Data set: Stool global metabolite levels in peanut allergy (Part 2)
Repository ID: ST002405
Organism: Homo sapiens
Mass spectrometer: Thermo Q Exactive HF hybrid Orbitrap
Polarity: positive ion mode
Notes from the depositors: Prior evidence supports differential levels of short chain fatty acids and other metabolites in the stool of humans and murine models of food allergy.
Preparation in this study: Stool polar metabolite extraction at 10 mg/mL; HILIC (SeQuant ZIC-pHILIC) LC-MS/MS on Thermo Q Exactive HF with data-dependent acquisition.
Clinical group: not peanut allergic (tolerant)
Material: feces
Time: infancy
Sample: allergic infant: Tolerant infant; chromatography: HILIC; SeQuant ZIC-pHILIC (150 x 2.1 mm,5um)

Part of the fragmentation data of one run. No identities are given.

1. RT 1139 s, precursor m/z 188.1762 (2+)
{"peak_list": [[58.066,0.098],[60.832,0.016],[63.982,0.013],[64.414,0.020],[70.697,0.022],[72.082,0.131],[75.215,0.022],[78.045,0.019],[78.205,0.018],[84.081,0.095],[85.510,0.021],[89.641,0.020],[96.225,0.019],[100.076,0.037],[107.876,0.021],[114.092,0.110],[121.787,0.023],[131.118,0.018],[131.149,0.028],[133.888,0.017],[152.968,0.023],[165.980,0.021],[171.149,0.325],[180.733,0.023],[188.176,1.000]]}

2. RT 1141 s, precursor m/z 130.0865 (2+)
{"peak_list": [[56.050,0.044],[70.066,0.256],[84.081,1.000],[130.086,0.523]]}

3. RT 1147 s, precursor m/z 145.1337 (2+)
{"peak_list": [[60.045,0.054],[69.071,0.114],[72.045,0.120],[86.097,1.000],[128.107,0.727],[145.134,0.780]]}

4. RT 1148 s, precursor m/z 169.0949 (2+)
{"peak_list": [[54.329,0.033],[70.698,0.031],[71.654,0.048],[71.680,0.044],[74.736,0.035],[74.779,0.038],[74.856,0.034],[77.943,0.069],[77.976,0.049],[78.001,0.035],[78.017,0.056],[78.046,0.043],[85.266,0.038],[88.557,0.035],[93.522,0.038],[93.751,0.042],[107.883,0.041],[121.787,0.038],[132.334,0.041],[134.060,0.064],[152.070,0.299],[169.095,1.000],[182.360,0.043],[182.738,0.032]]}

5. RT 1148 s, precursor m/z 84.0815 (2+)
{"peak_list": [[55.055,0.009],[56.050,0.143],[58.935,0.010],[63.665,0.007],[66.297,0.007],[66.314,0.007],[66.331,0.007],[66.341,0.009],[67.055,0.009],[68.947,0.006],[69.073,0.008],[69.077,0.007],[71.816,0.007],[71.826,0.008],[71.958,0.007],[71.972,0.006],[75.048,0.009],[75.081,0.011],[77.943,0.010],[78.180,0.007],[78.382,0.007],[81.871,0.007],[81.902,0.007],[84.081,1.000],[86.363,0.008],[96.226,0.007],[99.809,0.007],[101.962,0.007]]}

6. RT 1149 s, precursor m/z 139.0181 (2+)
{"peak_list": [[54.691,0.141],[56.966,1.000],[58.936,0.198],[62.076,0.129],[64.417,0.144],[74.962,0.153],[74.978,0.154],[77.942,0.163],[78.152,0.163],[78.191,0.170],[78.257,0.180],[81.637,0.181],[81.776,0.165],[81.835,0.185],[86.364,0.214],[89.399,0.175],[93.727,0.232],[93.840,0.165],[98.425,0.160],[103.496,0.166],[107.879,0.167],[108.848,0.164],[121.787,0.175],[132.356,0.176],[154.387,0.208]]}

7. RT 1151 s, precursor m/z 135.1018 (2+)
{"peak_list": [[66.419,0.217],[72.036,0.208],[73.066,1.000],[75.134,0.247],[75.169,0.339],[77.948,0.257],[78.390,0.190],[78.396,0.249],[78.436,0.304],[78.473,0.348],[78.478,0.310],[78.500,0.194],[78.527,0.186],[82.000,0.203],[85.727,0.205],[85.776,0.193],[88.090,0.188],[89.061,0.196],[89.718,0.194],[94.025,0.203],[99.828,0.191],[103.793,0.214],[107.890,0.202],[121.796,0.227],[131.585,0.224],[131.599,0.218],[133.236,0.202],[153.482,0.208]]}

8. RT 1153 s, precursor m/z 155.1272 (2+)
{"peak_list": [[60.057,0.046],[90.095,1.000],[137.104,0.592],[155.127,0.116]]}

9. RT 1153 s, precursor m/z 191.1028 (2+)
{"peak_list": [[56.050,0.068],[84.081,1.000],[128.070,0.053],[130.086,0.810],[147.113,0.289],[191.103,0.093]]}

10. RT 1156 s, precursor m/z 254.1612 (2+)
{"peak_list": [[70.066,0.189],[97.076,0.014],[98.061,0.130],[122.096,0.029],[125.071,0.126],[154.074,0.013],[167.118,0.057],[194.129,0.054],[195.113,0.333],[212.140,0.011],[237.135,0.038],[254.161,1.000]]}

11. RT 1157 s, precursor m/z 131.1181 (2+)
{"peak_list": [[72.045,0.104],[72.082,0.593],[84.081,0.080],[85.085,0.521],[114.092,1.000],[131.118,0.251]]}

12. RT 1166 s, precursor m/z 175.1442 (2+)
{"peak_list": [[69.071,0.059],[86.097,1.000],[112.112,0.158],[158.118,0.281],[175.144,0.171]]}

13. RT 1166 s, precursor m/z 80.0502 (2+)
{"peak_list": [[53.039,0.014],[80.050,1.000]]}

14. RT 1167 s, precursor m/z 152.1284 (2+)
{"peak_list": [[54.126,0.065],[58.777,0.058],[59.050,1.000],[66.863,0.062],[70.695,0.074],[72.428,0.082],[72.433,0.064],[73.066,0.410],[75.543,0.067],[77.943,0.067],[78.907,0.077],[82.337,0.059],[82.409,0.070],[84.082,0.245],[86.083,0.063],[86.101,0.083],[86.197,0.068],[86.360,0.093],[89.060,0.073],[96.224,0.076],[107.881,0.073],[117.092,0.077],[135.102,0.245],[136.129,0.061],[138.564,0.075],[152.127,0.092],[153.999,0.081],[154.015,0.062]]}

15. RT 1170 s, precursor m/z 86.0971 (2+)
{"peak_list": [[69.071,0.052],[86.097,1.000]]}

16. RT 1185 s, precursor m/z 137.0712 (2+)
{"peak_list": [[72.250,0.007],[75.371,0.009],[75.445,0.008],[77.940,0.014],[78.506,0.007],[78.705,0.008],[78.759,0.007],[78.786,0.008],[78.814,0.008],[78.860,0.006],[82.150,0.007],[85.932,0.008],[86.023,0.007],[86.116,0.007],[86.319,0.007],[86.360,0.007],[90.067,0.007],[90.095,0.011],[92.050,0.037],[94.066,0.176],[96.045,0.029],[96.223,0.007],[107.877,0.009],[110.060,0.039],[137.071,1.000],[153.394,0.007],[153.910,0.007],[159.066,0.009]]}

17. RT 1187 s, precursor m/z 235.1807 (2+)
{"peak_list": [[58.066,0.054],[86.097,1.000],[235.181,0.501]]}

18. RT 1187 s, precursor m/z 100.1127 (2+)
{"peak_list": [[55.055,0.578],[56.050,0.231],[68.854,0.042],[68.859,0.045],[71.662,0.056],[71.670,0.042],[71.675,0.041],[71.719,0.039],[71.746,0.045],[71.767,0.041],[74.773,0.042],[74.832,0.042],[74.839,0.043],[78.026,0.044],[78.040,0.045],[78.121,0.048],[78.136,0.047],[78.165,0.039],[81.531,0.041],[81.565,0.042],[81.632,0.042],[82.066,0.157],[83.086,1.000],[85.277,0.044],[85.386,0.050],[89.216,0.048],[100.112,0.242],[108.687,0.041]]}

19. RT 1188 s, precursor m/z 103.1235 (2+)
{"peak_list": [[69.071,0.082],[75.317,0.034],[86.097,1.000]]}

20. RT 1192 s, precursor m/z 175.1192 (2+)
{"peak_list": [[60.056,0.313],[70.066,0.803],[78.356,0.026],[86.097,0.776],[112.112,0.133],[116.071,0.267],[130.098,0.113],[158.093,0.135],[158.117,0.203],[175.119,1.000]]}

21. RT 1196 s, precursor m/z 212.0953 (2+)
{"peak_list": [[58.066,0.051],[59.050,0.009],[72.082,0.045],[88.076,0.015],[90.092,0.027],[123.011,0.029],[168.069,0.014],[212.095,1.000]]}

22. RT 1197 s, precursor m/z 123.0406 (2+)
{"peak_list": [[66.374,0.054],[69.108,0.053],[72.020,0.078],[72.061,0.048],[75.008,0.055],[75.094,0.054],[75.114,0.055],[75.119,0.057],[75.162,0.062],[77.941,0.058],[78.295,0.049],[78.300,0.062],[78.329,0.049],[78.375,0.072],[78.418,0.046],[78.423,0.056],[78.450,0.085],[80.050,0.360],[81.844,0.052],[82.015,0.173],[85.569,0.052],[85.714,0.062],[86.362,0.057],[89.757,0.066],[96.225,0.049],[100.025,1.000],[118.035,0.301],[131.676,0.071]]}

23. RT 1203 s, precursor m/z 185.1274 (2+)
{"peak_list": [[64.051,0.349],[75.076,0.849],[78.685,0.029],[82.221,0.027],[122.085,0.251],[138.106,0.098],[167.103,0.161],[185.127,1.000]]}

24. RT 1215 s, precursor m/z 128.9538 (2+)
{"peak_list": [[62.983,0.175],[64.412,0.027],[65.208,0.026],[69.528,0.040],[72.317,0.033],[72.453,0.030],[72.501,0.033],[72.507,0.036],[75.446,0.032],[75.618,0.031],[75.625,0.029],[75.630,0.028],[78.737,0.028],[78.892,0.027],[78.897,0.031],[78.925,0.033],[82.159,0.026],[82.441,0.030],[83.070,0.027],[86.081,0.031],[86.299,0.037],[86.359,0.034],[99.276,0.027],[100.023,0.026],[100.140,0.027],[128.954,1.000],[144.588,0.027],[146.074,0.027]]}

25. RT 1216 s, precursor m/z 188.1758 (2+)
{"peak_list": [[58.066,0.086],[72.045,0.015],[72.082,0.185],[72.427,0.011],[75.522,0.012],[75.556,0.012],[78.838,0.011],[78.859,0.012],[78.876,0.011],[84.081,0.124],[86.170,0.011],[100.076,0.069],[112.112,0.040],[114.092,0.150],[117.103,0.012],[131.118,0.053],[153.976,0.014],[170.111,0.014],[171.149,0.352],[188.176,1.000]]}

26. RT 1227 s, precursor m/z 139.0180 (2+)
{"peak_list": [[54.128,0.177],[56.966,1.000],[68.909,0.210],[71.807,0.189],[71.811,0.255],[74.872,0.161],[74.908,0.224],[75.029,0.190],[75.059,0.159],[77.837,0.160],[78.184,0.163],[78.190,0.160],[78.341,0.221],[78.363,0.198],[81.714,0.201],[99.631,0.234],[107.880,0.222],[114.633,0.153],[121.790,0.167],[131.051,0.149],[131.332,0.214],[153.185,0.245]]}

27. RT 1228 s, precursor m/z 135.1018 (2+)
{"peak_list": [[51.870,0.119],[59.050,0.198],[70.693,0.125],[71.998,0.130],[73.066,1.000],[77.937,0.170],[78.359,0.120],[78.392,0.181],[78.404,0.117],[78.456,0.144],[78.472,0.122],[81.911,0.122],[85.677,0.148],[85.722,0.139],[86.359,0.140],[94.078,0.151],[96.217,0.126],[96.224,0.131],[98.654,0.115],[98.664,0.141],[107.874,0.122],[121.260,0.123],[121.775,0.141],[126.903,0.121],[131.463,0.118],[143.478,0.121],[153.335,0.117],[153.349,0.125]]}

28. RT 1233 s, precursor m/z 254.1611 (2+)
{"peak_list": [[70.066,0.171],[97.076,0.014],[98.061,0.112],[122.097,0.024],[125.071,0.112],[154.074,0.014],[167.118,0.052],[194.129,0.048],[195.113,0.307],[237.134,0.037],[254.161,1.000]]}

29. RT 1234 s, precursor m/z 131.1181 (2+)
{"peak_list": [[72.045,0.067],[72.082,0.568],[114.092,1.000],[131.118,0.217]]}

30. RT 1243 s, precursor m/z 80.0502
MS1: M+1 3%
{"peak_list": [[53.039,0.020],[80.050,1.000]]}

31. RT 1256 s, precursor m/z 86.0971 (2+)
{"peak_list": [[63.913,0.009],[66.384,0.008],[66.560,0.009],[69.071,0.055],[69.164,0.008],[69.196,0.013],[69.284,0.010],[69.307,0.008],[69.349,0.009],[72.109,0.012],[72.156,0.012],[72.203,0.013],[75.117,0.008],[75.255,0.011],[75.261,0.009],[75.306,0.008],[75.311,0.012],[77.789,0.009],[78.421,0.008],[78.564,0.008],[78.619,0.008],[78.624,0.014],[86.097,1.000],[89.882,0.010],[94.322,0.009],[96.224,0.009],[99.105,0.009],[103.992,0.008]]}

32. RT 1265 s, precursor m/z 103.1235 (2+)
{"peak_list": [[69.071,0.079],[86.097,1.000]]}

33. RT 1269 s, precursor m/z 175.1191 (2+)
{"peak_list": [[60.056,0.367],[70.066,0.823],[71.050,0.026],[72.082,0.034],[86.097,0.082],[112.087,0.025],[116.071,0.277],[130.098,0.106],[157.108,0.030],[158.092,0.122],[175.119,1.000]]}

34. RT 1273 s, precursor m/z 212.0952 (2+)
{"peak_list": [[58.066,0.053],[59.050,0.011],[72.082,0.047],[88.076,0.012],[90.092,0.027],[123.011,0.037],[168.069,0.006],[212.095,1.000]]}

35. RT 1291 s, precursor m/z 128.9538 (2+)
{"peak_list": [[62.983,0.237],[63.871,0.022],[70.698,0.027],[75.010,0.028],[75.014,0.032],[75.070,0.039],[75.096,0.035],[77.944,0.023],[78.248,0.027],[78.298,0.023],[78.365,0.028],[78.370,0.041],[81.830,0.028],[81.893,0.026],[85.520,0.025],[85.556,0.026],[85.592,0.025],[85.654,0.024],[85.659,0.029],[86.365,0.027],[89.004,0.022],[89.691,0.029],[94.015,0.023],[107.882,0.033],[121.790,0.033],[128.954,1.000],[131.567,0.030],[135.329,0.022]]}

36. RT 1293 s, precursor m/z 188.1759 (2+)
{"peak_list": [[58.066,0.087],[72.045,0.026],[72.082,0.351],[75.209,0.015],[75.282,0.016],[75.309,0.015],[75.314,0.014],[78.515,0.017],[78.542,0.014],[78.592,0.015],[78.616,0.014],[78.621,0.023],[78.627,0.013],[82.152,0.013],[84.081,0.075],[85.905,0.013],[85.933,0.014],[100.076,0.177],[107.881,0.015],[112.113,0.039],[114.092,0.119],[117.103,0.042],[131.118,0.020],[138.572,0.015],[153.635,0.016],[171.149,0.388],[181.513,0.013],[188.176,1.000]]}

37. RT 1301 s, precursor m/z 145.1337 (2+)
{"peak_list": [[60.045,0.053],[69.071,0.114],[72.045,0.133],[86.097,1.000],[128.107,0.833],[145.134,0.786]]}

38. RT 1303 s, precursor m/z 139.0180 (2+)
{"peak_list": [[56.966,1.000],[58.936,0.169],[71.656,0.170],[74.718,0.136],[74.722,0.164],[74.738,0.196],[74.743,0.135],[77.836,0.130],[77.844,0.155],[77.854,0.208],[77.945,0.158],[78.007,0.188],[78.012,0.141],[78.024,0.146],[80.707,0.123],[81.513,0.204],[85.121,0.147],[85.261,0.161],[85.281,0.144],[98.205,0.148],[102.986,0.117],[107.877,0.117],[108.547,0.148],[159.068,0.141]]}

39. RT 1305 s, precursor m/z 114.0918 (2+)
{"peak_list": [[54.128,0.010],[55.055,0.015],[66.350,0.008],[68.050,0.011],[69.071,0.055],[70.696,0.009],[71.543,0.011],[71.590,0.009],[72.082,0.013],[74.616,0.010],[77.870,0.016],[77.895,0.012],[77.940,0.011],[77.974,0.013],[78.017,0.011],[78.022,0.009],[78.101,0.008],[79.055,0.070],[81.364,0.010],[81.396,0.009],[85.104,0.011],[85.223,0.013],[85.401,0.010],[89.139,0.012],[93.395,0.010],[96.081,0.057],[97.065,0.010],[114.092,1.000]]}

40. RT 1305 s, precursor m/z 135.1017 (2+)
{"peak_list": [[59.050,0.273],[65.309,0.113],[69.016,0.133],[70.702,0.170],[71.964,0.153],[73.065,1.000],[74.976,0.201],[75.114,0.160],[75.120,0.151],[78.271,0.207],[78.403,0.143],[78.419,0.120],[78.437,0.124],[81.754,0.124],[81.836,0.149],[81.914,0.177],[85.456,0.133],[85.709,0.139],[85.715,0.127],[85.932,0.120],[86.370,0.132],[89.060,0.149],[93.938,0.118],[98.721,0.160],[121.795,0.160],[131.238,0.146],[138.575,0.143],[153.075,0.165]]}

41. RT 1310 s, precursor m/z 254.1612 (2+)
{"peak_list": [[58.936,0.012],[70.066,0.205],[72.181,0.014],[75.283,0.017],[75.306,0.013],[75.341,0.011],[78.559,0.012],[78.592,0.014],[78.597,0.012],[78.707,0.012],[82.121,0.013],[82.126,0.011],[85.898,0.013],[94.271,0.011],[96.224,0.012],[98.060,0.128],[107.877,0.013],[121.458,0.012],[121.783,0.012],[122.097,0.017],[125.071,0.123],[153.627,0.011],[159.064,0.011],[167.118,0.049],[194.129,0.049],[195.113,0.312],[237.135,0.019],[254.161,1.000]]}

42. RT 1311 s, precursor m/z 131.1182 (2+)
{"peak_list": [[72.045,0.083],[72.082,0.570],[75.261,0.030],[78.615,0.031],[114.092,1.000],[131.118,0.213]]}

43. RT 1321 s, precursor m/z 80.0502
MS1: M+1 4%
{"peak_list": [[53.039,0.016],[80.050,1.000]]}

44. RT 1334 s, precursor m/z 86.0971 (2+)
{"peak_list": [[60.591,0.005],[66.403,0.006],[66.416,0.006],[66.505,0.005],[69.071,0.051],[71.970,0.006],[72.014,0.006],[72.066,0.009],[75.164,0.008],[75.203,0.006],[75.216,0.007],[77.254,0.006],[78.429,0.006],[78.448,0.006],[78.454,0.006],[81.955,0.006],[81.994,0.007],[86.097,1.000],[89.827,0.006],[94.109,0.006],[96.227,0.005]]}

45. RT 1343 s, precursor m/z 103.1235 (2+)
{"peak_list": [[69.071,0.082],[86.097,1.000]]}

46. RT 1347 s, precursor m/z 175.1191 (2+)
{"peak_list": [[60.056,0.279],[70.066,0.780],[86.097,0.107],[116.071,0.275],[130.098,0.134],[158.093,0.131],[158.118,0.024],[175.119,1.000]]}

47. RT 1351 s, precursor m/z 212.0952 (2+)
{"peak_list": [[58.066,0.050],[59.050,0.006],[72.081,0.040],[88.076,0.013],[90.092,0.026],[123.011,0.033],[168.069,0.006],[212.095,1.000]]}

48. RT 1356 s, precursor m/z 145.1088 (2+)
{"peak_list": [[60.045,0.051],[60.056,0.062],[69.071,0.128],[72.045,0.100],[86.061,0.495],[86.097,1.000],[128.082,0.157],[128.107,0.715],[145.108,0.157]]}

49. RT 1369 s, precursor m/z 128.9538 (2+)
{"peak_list": [[58.937,0.019],[62.983,0.184],[66.638,0.022],[69.241,0.021],[69.251,0.027],[70.700,0.020],[72.154,0.031],[72.272,0.030],[75.294,0.026],[75.345,0.025],[75.366,0.024],[77.813,0.025],[77.945,0.029],[78.491,0.023],[78.563,0.027],[78.594,0.021],[78.601,0.027],[78.705,0.025],[78.929,0.024],[85.850,0.023],[96.230,0.021],[100.024,0.027],[107.882,0.029],[121.786,0.030],[128.954,1.000],[131.863,0.030]]}

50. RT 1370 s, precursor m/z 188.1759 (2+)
{"peak_list": [[58.066,0.060],[72.082,0.705],[72.235,0.023],[72.240,0.025],[75.349,0.023],[77.946,0.025],[78.657,0.022],[78.663,0.027],[78.668,0.024],[82.188,0.026],[82.195,0.025],[84.082,0.035],[85.968,0.023],[94.350,0.022],[100.076,0.487],[103.998,0.022],[114.092,0.096],[117.102,0.182],[131.118,0.022],[153.826,0.024],[171.149,0.506],[188.176,1.000]]}

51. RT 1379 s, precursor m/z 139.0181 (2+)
{"peak_list": [[56.966,1.000],[58.995,0.121],[64.417,0.131],[70.699,0.167],[72.118,0.182],[75.219,0.210],[75.243,0.175],[75.386,0.160],[77.947,0.177],[78.546,0.148],[78.698,0.187],[82.076,0.180],[82.274,0.129],[85.992,0.221],[109.515,0.135],[121.789,0.157],[153.796,0.127]]}
